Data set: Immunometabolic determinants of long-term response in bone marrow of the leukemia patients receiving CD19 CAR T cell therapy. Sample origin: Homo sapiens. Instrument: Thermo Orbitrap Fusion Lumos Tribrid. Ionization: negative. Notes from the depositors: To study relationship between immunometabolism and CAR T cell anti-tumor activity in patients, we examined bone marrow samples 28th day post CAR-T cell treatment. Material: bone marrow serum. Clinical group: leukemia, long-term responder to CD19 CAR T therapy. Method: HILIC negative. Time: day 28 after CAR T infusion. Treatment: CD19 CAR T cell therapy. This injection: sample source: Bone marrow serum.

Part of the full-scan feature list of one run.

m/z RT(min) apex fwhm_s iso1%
122.0840 6.11 8.3e4 16 -
428.0772 6.12 6.9e5 2 18
194.9059 6.12 3.2e5 3 -
151.0708 6.12 2.5e5 17 -
208.9346 6.12 1.4e5 3 -
134.8655 6.12 1.1e5 11 -
152.1168 6.12 1.1e5 20 -
162.9824 6.12 8.6e4 20 -
156.9446 6.12 7.6e4 15 -
160.8421 6.13 3.8e5 10 -
162.8391 6.13 3.7e5 10 -
222.0772 6.13 3.1e5 2 -
471.2603 6.13 1.9e5 3 29
515.2867 6.13 1.7e5 3 29
210.9309 6.13 9.7e4 3 -
400.0711 6.13 9.2e4 3 -
145.0618 6.14 4.4e5 3 -
206.0953 6.14 1.7e5 3 -
363.0292 6.14 1.2e5 2 -
299.0805 6.14 1.1e5 3 -
361.1507 6.14 9.3e4 4 -
521.1341 6.14 8.3e4 3 -
599.3213 6.14 8.1e4 3 -
230.9968 6.14 7.0e4 4 -
619.2901 6.15 1.8e5 2 29
170.1186 6.15 1.5e5 4 -
219.8455 6.15 1.5e5 23 -
181.0004 6.15 1.2e5 13 -
164.8362 6.15 1.1e5 13 -
271.1552 6.15 7.3e4 5 -
92.9280 6.16 1.1e6 5 -
128.9992 6.16 7.6e5 3 -
223.0290 6.16 5.4e5 3 -
225.0260 6.16 5.3e5 3 -
113.9943 6.16 1.3e5 15 -
96.9697 6.16 9.7e4 13 -
131.0350 6.16 8.9e4 16 -
132.9934 6.16 7.9e4 3 -
497.2762 6.16 5.5e5 2 27
283.0822 6.16 5.4e5 2 -
130.9963 6.16 5.1e5 4 -
227.0231 6.16 1.7e5 3 -
167.0462 6.16 1.1e5 3 -
319.0561 6.16 1.0e5 2 -
423.1664 6.16 8.3e4 2 -
467.2293 6.16 8.0e4 2 -
467.2656 6.16 7.1e4 5 -
224.0565 6.18 1.3e5 3 -
255.8223 6.19 1.0e6 9 -
257.8192 6.19 1.0e6 9 -
259.8161 6.19 3.2e5 13 -
123.9020 6.19 1.7e5 14 -
595.2902 6.19 1.6e5 3 -
221.8425 6.19 1.1e5 9 -
356.1753 6.19 8.7e4 5 41
256.8220 6.19 7.9e4 8 -
244.1092 6.19 7.8e4 4 -
159.9392 6.20 2.0e5 15 -
171.1139 6.20 1.6e5 3 -
441.2134 6.20 1.3e5 2 -
481.2446 6.20 8.5e4 6 -
428.0773 6.21 5.7e5 2 15
145.0618 6.21 2.1e5 2 -
250.0392 6.21 1.6e5 3 -
125.8999 6.21 8.7e4 14 -
282.9912 6.21 6.9e4 3 -
160.9356 6.22 1.6e5 13 -
543.2980 6.22 7.1e4 3 -
233.0780 6.22 6.5e4 4 -
269.0546 6.23 3.9e5 4 8
143.0462 6.23 7.0e4 4 -
182.9886 6.23 6.8e4 14 -
136.8947 6.24 2.1e5 10 -
611.3810 6.24 1.7e5 4 39
148.8637 6.24 1.2e5 12 -
187.0379 6.25 7.5e5 5 6
151.0612 6.25 2.5e5 6 -
239.0926 6.25 6.6e4 6 -
95.0251 6.25 6.5e4 14 -
223.0976 6.25 2.3e5 3 -
347.1631 6.25 2.1e5 3 18
491.2868 6.25 7.8e4 3 -
157.0367 6.25 6.5e4 14 -
153.8686 6.26 1.2e6 12 -
155.8657 6.26 7.8e5 12 -
138.8900 6.26 2.8e5 15 -
265.1194 6.26 2.7e5 3 13
157.8628 6.26 1.3e5 13 -
172.8425 6.26 1.0e5 7 -
156.8658 6.26 8.7e4 12 -
181.8376 6.26 6.6e4 6 -
151.8741 6.26 6.6e4 10 -
269.1395 6.27 4.3e5 4 15
108.9019 6.27 1.9e5 25 -
327.0988 6.28 2.7e5 3 -
173.0042 6.28 2.4e5 8 -
170.0823 6.28 1.6e5 13 -
150.8866 6.28 1.4e5 18 -
473.2762 6.28 9.2e4 3 -
213.1133 6.28 9.1e4 3 -
213.0171 6.28 7.0e4 14 -
253.1347 6.28 7.0e4 7 -
112.0152 6.28 6.9e4 23 -
144.8697 6.29 3.8e5 12 -
300.0396 6.29 1.3e5 13 -
459.2605 6.29 1.2e5 3 36
167.8366 6.29 9.8e4 22 -
175.0013 6.29 9.7e4 8 -
137.9865 6.29 9.5e4 4 -
219.8554 6.29 9.4e4 20 -
174.8396 6.29 9.2e4 6 -
159.0412 6.29 8.8e4 9 -
221.8524 6.29 7.4e4 21 -
141.0169 6.30 1.1e6 12 4
146.8667 6.30 3.8e5 13 -
162.8425 6.30 3.7e5 10 -
164.8392 6.30 3.4e5 9 -
170.8332 6.30 3.3e5 8 -
96.9221 6.30 2.3e5 12 -
168.8363 6.30 1.9e5 8 -
447.2604 6.30 1.7e5 3 23
376.1516 6.30 1.3e5 4 -
169.8340 6.30 1.3e5 21 -
110.8990 6.30 1.2e5 11 -
154.8688 6.30 1.2e5 12 -
329.1526 6.30 8.0e4 7 -
210.8423 6.30 7.4e4 7 -
136.8879 6.30 7.3e4 9 -
138.0195 6.30 7.3e4 16 -
168.8323 6.30 6.6e4 11 -
215.8608 6.30 6.5e4 9 -
117.9286 6.31 6.3e5 25 -
293.1759 6.31 6.2e5 43 19
239.9055 6.31 3.8e5 8 -
241.9026 6.31 2.6e5 9 -
236.9529 6.31 2.5e5 6 -
217.0030 6.31 2.2e5 13 -
271.1551 6.31 2.1e5 4 -
236.1055 6.31 2.0e5 8 12
172.8305 6.31 1.8e5 17 -
216.8537 6.31 1.8e5 16 -
166.8355 6.31 1.8e5 10 -
221.1547 6.31 1.5e5 10 -
325.1845 6.31 1.4e5 15 -
283.0810 6.31 1.4e5 3 -
220.9710 6.31 1.4e5 10 -
161.9137 6.31 1.4e5 20 -
118.9269 6.31 1.4e5 24 -
152.8837 6.31 1.4e5 17 -
371.1049 6.31 1.1e5 10 -
171.8887 6.31 9.4e4 14 -
242.1763 6.31 9.2e4 15 -
487.1110 6.31 9.2e4 3 -
150.8897 6.31 9.2e4 11 -
268.8010 6.31 8.8e4 7 -
238.9129 6.31 8.1e4 9 -
174.8286 6.31 8.1e4 7 -
339.2000 6.31 7.8e4 10 -
204.8253 6.31 7.8e4 10 -
174.9340 6.31 7.1e4 15 -
270.7978 6.31 6.9e4 7 -
118.8996 6.31 6.9e4 15 -
464.3022 6.32 6.3e5 5 29
100.0226 6.32 1.5e5 10 -
179.0382 6.32 1.1e5 13 -
98.9719 6.32 6.6e4 5 -
133.0507 6.33 1.6e5 4 -
153.0306 6.34 9.3e5 3 7
378.2417 6.34 2.6e5 3 23
306.0581 6.34 2.1e5 3 -
342.9877 6.34 2.0e5 3 17
213.8893 6.34 1.3e5 5 -
400.0965 6.34 1.3e5 5 -
279.0390 6.34 1.1e5 3 -
301.0210 6.34 1.1e5 3 -
183.0411 6.34 9.1e4 3 -
215.8862 6.34 8.8e4 5 -
213.0044 6.34 8.4e4 5 -
360.9983 6.34 7.7e4 3 -
110.0247 6.34 7.6e4 21 -
99.9258 6.35 6.7e5 10 -
216.9812 6.35 3.7e5 5 7
225.9575 6.35 8.3e4 3 -
248.9166 6.35 8.2e4 4 -
235.0452 6.35 7.9e4 5 -
173.9626 6.35 7.0e4 5 -
221.0123 6.36 1.2e6 3 5
186.0456 6.36 8.9e5 4 7
201.0380 6.36 4.1e5 5 14
201.8021 6.36 3.1e5 15 -
155.9520 6.36 2.9e5 5 -
293.0336 6.36 2.3e5 3 -
71.0138 6.36 1.7e5 5 -
326.8939 6.36 8.6e4 4 -
135.0270 6.36 8.0e4 5 -
88.1289 6.36 7.5e4 4 -
87.0088 6.37 7.2e5 34 4
100.9336 6.37 2.2e5 4 -
115.0208 6.37 1.8e5 5 -
193.8155 6.37 1.4e5 14 -
188.9497 6.37 1.4e5 5 -
241.9738 6.37 1.3e5 5 -
226.9685 6.37 8.3e4 4 -
100.9259 6.37 7.3e4 9 -
528.2643 6.38 8.1e5 3 29
345.1556 6.38 5.0e5 8 18
263.6283 6.38 3.5e5 3 33
550.2467 6.38 2.2e5 3 33
527.2140 6.38 1.5e5 3 -
270.9755 6.38 1.5e5 4 -
194.9938 6.38 9.5e4 5 -
129.9944 6.38 8.2e4 10 -
489.2714 6.38 6.6e4 4 -
144.0666 6.38 1.3e5 6 -
171.0275 6.39 1.5e5 12 -
146.9830 6.39 8.8e4 11 -
194.0459 6.40 3.8e5 4 -
206.0459 6.40 2.7e5 2 -
376.2260 6.40 8.2e4 3 -
199.0976 6.41 8.4e4 16 -
227.1038 6.42 1.7e5 3 -
173.0091 6.42 7.6e4 2 -
609.3657 6.42 6.7e4 2 -
415.1978 6.43 4.3e5 3 21
258.0749 6.43 3.7e5 3 9
441.1771 6.43 1.1e5 2 -
87.0200 6.43 9.8e4 5 -
511.2919 6.44 3.0e5 4 30
236.9529 6.44 2.6e5 6 -
261.8924 6.44 2.6e5 12 -
263.8894 6.44 1.8e5 9 -
127.9481 6.44 1.5e5 7 -
115.0036 6.44 1.5e5 15 -
98.9719 6.44 1.3e5 5 -
222.0983 6.44 7.1e4 3 -
213.8798 6.44 6.5e4 5 -
114.9341 6.45 2.5e5 25 -
201.9061 6.45 7.7e4 8 -
112.9550 6.45 7.6e4 8 -
259.0594 6.45 6.7e4 5 -
119.9469 6.46 3.2e5 20 -
171.9469 6.46 2.9e5 7 -
216.9812 6.46 1.5e5 3 -
121.9440 6.46 1.3e5 13 -
95.9522 6.46 1.0e5 8 -
174.8872 6.46 8.5e4 13 -
146.9659 6.47 3.0e5 11 -
269.1395 6.47 1.1e5 6 -
316.8903 6.47 8.5e4 8 -
137.0243 6.47 6.7e4 11 -
218.1033 6.48 1.0e6 3 9
263.9498 6.48 6.8e5 24 -
318.0287 6.48 8.0e4 3 -
254.0800 6.48 7.9e4 3 -
168.9141 6.48 7.4e4 7 -
489.2712 6.49 1.2e5 3 25
194.9059 6.50 1.0e6 11 -
112.9879 6.50 1.8e5 30 -
195.9058 6.50 1.6e5 9 -
155.0098 6.50 1.3e5 3 -
111.0200 6.50 1.3e5 3 -
227.1037 6.50 1.1e5 3 -
191.0197 6.51 5.8e5 8 8
88.0404 6.51 4.5e5 3 -
115.9207 6.51 2.7e5 6 -
265.9469 6.51 2.3e5 24 -
133.0506 6.51 2.1e5 5 -
267.1238 6.51 1.8e5 4 -
147.0299 6.51 1.4e5 6 -
345.1556 6.51 1.2e5 3 -
142.9441 6.51 9.7e4 7 -
101.9337 6.51 9.3e4 5 -
393.0524 6.51 7.8e4 5 -
100.9336 6.52 8.4e5 5 -
129.0193 6.52 7.0e5 6 6
169.0981 6.52 2.5e5 3 -
223.0337 6.52 1.4e5 5 -
132.9235 6.52 1.3e5 7 -
85.0295 6.52 9.2e4 8 -
250.9816 6.52 8.7e4 7 -
394.0554 6.52 8.2e4 5 -
147.0451 6.53 8.0e5 4 -
148.0485 6.53 8.0e5 4 9
261.0411 6.53 6.0e5 4 -
208.9345 6.53 4.4e5 6 -
257.9836 6.53 4.4e5 6 11
375.1298 6.53 4.0e5 2 -
247.0782 6.53 3.2e5 6 15
246.0748 6.53 3.1e5 6 -
285.9999 6.53 2.1e5 23 11
263.0382 6.53 1.9e5 4 -
210.9315 6.53 1.7e5 6 -
311.1688 6.53 1.7e5 17 21
222.0303 6.53 1.5e5 6 -
303.0181 6.53 1.4e5 3 -
277.0151 6.53 1.3e5 4 -
99.0087 6.53 1.2e5 8 -
116.0505 6.53 1.1e5 4 -
318.9999 6.53 1.1e5 4 -
352.1363 6.53 1.1e5 4 -
333.1194 6.53 1.0e5 5 -
201.9967 6.53 9.6e4 5 -
289.9925 6.53 8.7e4 13 -
219.0774 6.53 8.7e4 23 -
239.0595 6.53 8.3e4 4 -
244.0826 6.53 7.6e4 6 -
148.9913 6.53 7.6e4 6 -
320.9970 6.53 7.5e4 3 -
114.0196 6.53 7.4e4 10 -
72.0090 6.53 6.9e4 5 -
227.9732 6.53 6.9e4 12 -
312.9831 6.53 6.8e4 5 -
321.1473 6.53 6.7e4 3 -
129.0557 6.54 3.3e5 56 9
242.0518 6.54 3.1e5 5 -
179.0561 6.54 2.8e5 9 -
159.9393 6.54 1.7e5 13 -
288.9657 6.54 1.5e5 4 -
285.0856 6.54 1.4e5 5 -
269.0878 6.54 1.2e5 6 -
245.9837 6.54 1.1e5 14 -
432.9539 6.54 9.9e4 8 -
218.0331 6.54 9.5e4 6 -
264.9507 6.54 9.2e4 12 -
444.1228 6.55 2.7e5 4 21
243.0180 6.56 9.1e4 3 -
309.1709 6.56 8.0e4 29 -
298.0700 6.57 1.6e5 12 17
290.9689 6.57 1.5e5 8 -
609.3655 6.57 1.1e5 6 42
325.0890 6.57 8.9e4 6 -
165.0194 6.57 7.3e4 10 -
186.0772 6.58 3.1e5 3 -
283.0787 6.58 2.7e5 9 -
195.0448 6.58 2.4e5 16 -
188.0928 6.58 2.2e5 3 -
455.2289 6.58 1.9e5 3 25
137.0356 6.58 1.0e5 3 -
377.1456 6.58 8.3e4 3 -
258.0748 6.58 7.5e4 3 -
359.0674 6.58 6.5e4 4 -
255.0874 6.59 1.0e6 3 11
171.0663 6.59 9.7e5 3 8
243.1238 6.59 5.1e5 3 15
117.0193 6.59 4.6e5 10 5
245.0433 6.59 3.0e5 3 -
127.0764 6.59 2.6e5 3 -
245.1394 6.59 2.5e5 3 -
98.0247 6.59 2.4e5 12 -
197.0819 6.59 1.9e5 3 -
201.0881 6.59 1.8e5 2 -
217.0483 6.59 1.7e5 2 -
211.0975 6.59 1.6e5 3 -
241.1082 6.59 1.5e5 3 -
178.0370 6.59 9.6e4 3 -
189.0768 6.59 9.6e4 3 -
247.0405 6.59 9.4e4 2 -
149.0455 6.59 8.9e4 3 -
95.9760 6.59 8.1e4 3 -
128.0353 6.59 8.1e4 7 -
143.0350 6.59 6.6e4 11 -
131.0349 6.60 1.0e6 3 -
187.0976 6.60 5.2e5 3 10
190.0510 6.60 3.5e5 5 10
181.0143 6.60 1.4e5 2 -
147.0662 6.60 1.3e5 3 -
185.0819 6.60 1.2e5 4 -
146.0611 6.60 1.0e5 4 -
87.0452 6.60 9.5e4 3 -
477.1382 6.61 1.1e6 5 22
131.0906 6.61 9.1e5 6 2
271.9630 6.61 5.4e5 2 -
173.0819 6.61 4.1e5 3 -
207.0775 6.61 3.0e5 5 17
272.9691 6.61 2.3e5 2 21
144.0454 6.61 2.0e5 7 -
301.1058 6.61 2.0e5 5 18
493.1122 6.61 1.8e5 4 26
178.0640 6.61 1.6e5 6 -
113.0243 6.61 1.3e5 22 -
202.9290 6.61 1.3e5 2 -
151.0401 6.61 1.1e5 6 -
105.0162 6.62 7.4e5 2 -
202.1085 6.62 6.2e5 4 10
279.1237 6.62 1.9e5 4 17
165.1484 6.63 2.3e5 6 -
289.1656 6.63 1.0e5 2 -
174.0772 6.64 1.0e5 2 -
128.0717 6.65 1.5e5 7 -
287.1501 6.65 6.9e4 4 -
321.1473 6.65 6.6e4 3 -
168.0601 6.67 8.5e4 4 -
145.0142 6.69 7.1e5 4 5
176.0928 6.69 2.3e5 5 -
539.2507 6.69 1.9e5 4 30
251.1038 6.69 1.8e5 3 13
152.0484 6.69 1.0e5 5 -
102.0560 6.69 7.9e4 5 -
171.9469 6.72 1.1e5 12 -
441.1771 6.72 9.0e4 4 22
